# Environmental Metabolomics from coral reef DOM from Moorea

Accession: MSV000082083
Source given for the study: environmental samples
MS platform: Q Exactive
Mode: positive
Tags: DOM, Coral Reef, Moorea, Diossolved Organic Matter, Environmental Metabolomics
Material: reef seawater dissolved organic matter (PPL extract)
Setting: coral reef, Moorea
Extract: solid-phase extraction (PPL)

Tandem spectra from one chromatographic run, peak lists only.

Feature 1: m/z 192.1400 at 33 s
{"mz_values": [82.0140,86.9929,100.0245,105.0035,110.0089,118.0351,119.0494,128.0195,146.0301,151.0356,192.1385], "intensity_values": [348,378,1403,675,1060,427,636,10000,1714,474,476]}

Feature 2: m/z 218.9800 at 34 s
{"mz_values": [84.9599,97.0761,128.0709,134.9991,140.0711,153.0099,162.9942,172.9784,182.9619,190.9891,194.9732,195.9742,200.9733,213.9857], "intensity_values": [818,395,509,1466,333,700,1571,980,585,10000,508,2808,8078,772]}

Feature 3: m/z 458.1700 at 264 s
{"mz_values": [83.0494,121.0649,285.1126,299.0922,317.1029,331.1183,345.1033,345.1323,359.1133,359.1501,363.1057,377.1203,377.1666,387.1451,391.0971,395.1315,405.1172,405.1630,423.1289,423.1700,441.1329,447.3481], "intensity_values": [6265,5591,5005,5161,4690,5513,5552,6548,4724,5459,7495,6348,5654,4553,5942,5391,6982,8833,10000,6929,4502,5723]}

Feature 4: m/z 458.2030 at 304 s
{"mz_values": [117.0549,117.0912,285.1123,299.1277,303.1234,317.1021,317.1389,327.1233,331.1181,345.0965,345.1342,359.1494,363.1449,373.1288,377.1181,377.1645,391.1434,395.1343,405.1553,409.1575,423.1724,447.3474], "intensity_values": [4700,4685,4802,5732,5146,4333,4771,4851,4888,4431,8647,4585,7661,5620,4749,6758,6523,4429,9023,5342,10000,5264]}

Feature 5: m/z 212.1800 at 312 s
{"mz_values": [152.1436,170.1542,212.1760], "intensity_values": [3728,10000,7637]}

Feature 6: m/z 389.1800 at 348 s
{"mz_values": [83.0494,93.0700,105.0699,107.0856,109.0650,123.0807,133.1013,145.1016,157.1015,159.0812,163.0757,167.0707,195.1175,215.1074,283.1330,325.1443,340.1463,343.1555,354.1650,357.1411,371.1500,389.1747], "intensity_values": [707,630,636,619,937,675,615,618,684,642,667,654,646,675,858,603,744,961,771,833,826,10000]}

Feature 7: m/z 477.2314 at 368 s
{"mz_values": [83.0494,93.0701,105.0699,109.0652,133.1017,141.0550,145.0652,147.0807,163.0760,173.0967,175.0760,177.0918,191.1069,211.1121,229.1228,339.1232,353.1394,399.1477,445.1481,447.3466,459.2073,477.2244], "intensity_values": [755,656,687,877,721,630,674,658,670,688,757,708,673,641,652,662,721,778,1008,1191,959,10000]}

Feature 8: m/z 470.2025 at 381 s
{"mz_values": [89.0598,99.0443,133.0862,255.1025,269.1174,297.1124,311.1281,315.1230,329.1389,332.1777,343.1176,343.1548,357.1336,357.1710,375.1445,389.1602,403.1356,407.1710,417.1464,421.1455,435.1591,453.1723], "intensity_values": [4234,10000,5219,3899,4648,5728,4466,6033,5722,8741,5065,3909,5640,4679,7921,4319,7818,4166,4145,8242,8393,5940]}

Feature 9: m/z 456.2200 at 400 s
{"mz_values": [126.0219,283.1332,301.1437,311.1276,315.1231,315.1597,329.1388,343.1550,347.1500,361.1281,361.1662,371.1489,375.1432,375.1841,389.1140,389.1643,403.1776,407.1329,407.1793,421.1470,421.1956,447.3480], "intensity_values": [7036,5029,5859,5107,5820,5103,6709,9053,5352,7690,7920,6016,5029,5107,6021,10000,7646,6699,8101,6816,7900,5107]}

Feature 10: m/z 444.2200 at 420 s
{"mz_values": [115.0755,117.0912,257.1176,271.1319,285.1128,289.1076,289.1439,299.1278,303.1228,317.1388,331.1543,345.1338,349.1285,349.1659,359.1495,363.1445,377.1219,377.1604,391.1762,395.1329,395.1772,409.1930], "intensity_values": [4861,6206,5400,4976,5288,5439,5176,5742,5273,7783,7651,6455,6519,6602,5674,5430,4861,10000,4885,5752,8643,7319]}

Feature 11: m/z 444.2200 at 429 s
{"mz_values": [215.1076,257.1177,261.1124,271.1319,275.1281,285.1122,289.1075,299.1280,303.1229,317.1388,331.1546,335.1494,345.1338,349.1281,349.1657,359.1497,377.1215,377.1606,391.1763,395.1263,395.1771,409.1924], "intensity_values": [5029,5215,4658,5552,5156,4927,5234,6602,6748,9043,7197,6973,5293,6367,9277,5825,5503,10000,5288,7471,7148,7622]}

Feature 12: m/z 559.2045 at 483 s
{"mz_values": [83.0492,83.0857,95.0490,111.0804,117.0547,118.0577,127.0748,143.1064,155.0704,155.1067,169.0841,227.1258,315.1765,317.1387,331.1718,373.2202,389.2155,447.2572,447.3470,479.2292,512.2109,559.2025], "intensity_values": [420,296,272,300,1039,346,286,350,258,408,1293,8555,419,878,656,619,3738,1023,330,1488,643,10000]}

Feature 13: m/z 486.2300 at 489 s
{"mz_values": [93.0701,205.0879,257.1187,285.1126,299.1279,313.1440,317.1384,327.1233,331.1541,341.1390,345.1704,359.1494,373.1649,377.1602,387.1417,391.1765,405.1527,409.1918,419.1693,423.1591,437.1825,451.1949], "intensity_values": [3926,3757,4019,4231,5522,4607,5039,5000,5537,4766,4434,7656,4629,7529,4792,7886,10000,4729,8599,5112,9819,6045]}
